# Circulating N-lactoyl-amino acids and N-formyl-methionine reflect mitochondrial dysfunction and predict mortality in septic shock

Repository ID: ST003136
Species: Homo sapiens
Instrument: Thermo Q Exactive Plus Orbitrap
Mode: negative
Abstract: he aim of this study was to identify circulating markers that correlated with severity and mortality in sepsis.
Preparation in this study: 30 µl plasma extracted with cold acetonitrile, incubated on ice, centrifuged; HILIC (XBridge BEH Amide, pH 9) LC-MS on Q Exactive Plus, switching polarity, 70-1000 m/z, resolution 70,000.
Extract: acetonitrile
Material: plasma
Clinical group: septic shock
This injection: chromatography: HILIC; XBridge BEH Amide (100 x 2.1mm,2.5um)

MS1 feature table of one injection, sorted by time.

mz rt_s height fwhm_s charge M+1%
320.062 427 5.4e5 6 1 11
302.052 427 1.8e5 5 - -
140.012 428 4.7e4 54 - -
349.089 428 3.3e4 8 - -
105.047 429 5.2e4 9 - -
722.708 430 4.0e5 10 2 69
700.713 430 8.7e4 11 2 73
733.699 430 6.4e4 10 - -
734.699 430 5.6e4 13 2 76
221.060 430 4.3e4 9 - -
202.120 430 3.6e4 15 - -
141.012 433 3.6e4 50 - -
368.059 434 7.8e4 14 - -
734.201 434 5.0e4 11 - -
141.023 436 3.9e4 22 - -
344.005 437 8.7e4 49 - -
302.147 442 8.7e4 8 - -
182.989 442 5.5e4 60 - -
82.954 442 3.4e4 113 - -
154.062 443 5.8e5 41 - -
246.981 443 2.6e5 65 1 6
183.016 443 6.7e4 106 - -
270.943 443 4.5e4 57 - -
204.913 443 3.8e4 57 - -
204.971 446 1.8e5 65 - -
163.025 446 8.5e4 153 - -
145.014 446 7.5e4 79 - -
410.988 446 3.5e4 63 - -
274.141 447 1.0e5 9 - -
191.011 447 7.7e4 20 - -
260.125 447 7.4e4 9 - -
135.030 448 4.3e5 146 - -
345.015 450 5.2e4 56 - -
665.215 451 6.4e4 6 - -
180.952 451 4.5e4 51 - -
223.118 454 4.4e4 11 - -
201.136 455 4.3e5 11 1 8
283.139 455 4.5e4 14 - -
286.974 461 8.2e4 62 - -
302.948 461 5.0e4 54 - -
144.976 461 4.6e4 72 - -
139.026 462 5.4e4 101 - -
136.962 462 3.3e4 47 - -
260.976 464 3.1e5 47 - -
298.932 464 1.9e5 41 - -
328.985 464 9.9e4 65 - -
235.954 464 7.6e4 51 - -
116.973 464 5.0e4 46 - -
368.976 464 4.1e4 49 - -
200.955 465 7.5e4 50 - -
320.914 465 4.9e4 40 - -
282.958 466 3.0e5 49 - -
167.021 466 2.4e5 103 1 6
208.935 466 2.3e5 49 - -
364.961 466 1.3e5 46 1 9
263.013 466 1.1e5 63 - -
262.955 466 9.9e4 54 - -
220.945 466 9.6e4 60 - -
446.964 466 4.9e4 45 - -
196.983 466 4.9e4 54 - -
402.917 466 3.5e4 42 - -
295.005 466 3.3e4 62 - -
304.940 466 3.1e4 46 - -
344.959 468 4.1e4 54 - -
342.979 468 3.3e4 44 - -
78.959 469 6.8e5 254 - -
118.952 469 6.3e4 50 - -
314.906 469 5.4e4 32 - -
276.950 469 4.7e4 45 - -
342.896 469 4.1e4 39 - -
433.025 470 4.8e4 45 - -
272.883 473 1.2e5 26 - -
191.012 473 6.6e4 27 - -
336.888 473 5.1e4 23 - -
310.902 473 4.1e4 19 - -
286.912 473 3.8e4 30 - -
178.973 474 6.6e5 47 - -
181.010 474 5.5e5 67 - -
174.947 474 2.9e5 36 - -
216.929 474 1.9e5 38 - -
223.020 474 1.4e5 72 - -
200.986 474 1.0e5 42 - -
380.935 474 9.2e4 40 - -
305.023 474 6.3e4 49 - -
252.924 474 6.1e4 26 - -
198.918 474 5.0e4 32 - -
234.914 474 3.6e4 24 - -
256.950 474 3.4e4 26 - -
191.108 474 3.4e4 17 - -
216.920 474 3.3e4 62 - -
210.932 475 9.6e4 49 - -
191.011 475 7.8e4 24 - -
278.932 475 4.7e4 26 - -
313.931 477 3.4e4 40 - -
213.086 478 1.5e5 10 - -
278.000 478 4.2e4 97 - -
187.120 479 1.5e5 11 - -
397.048 479 5.0e4 9 - -
277.089 480 2.3e5 21 1 11
375.066 480 1.7e5 12 - -
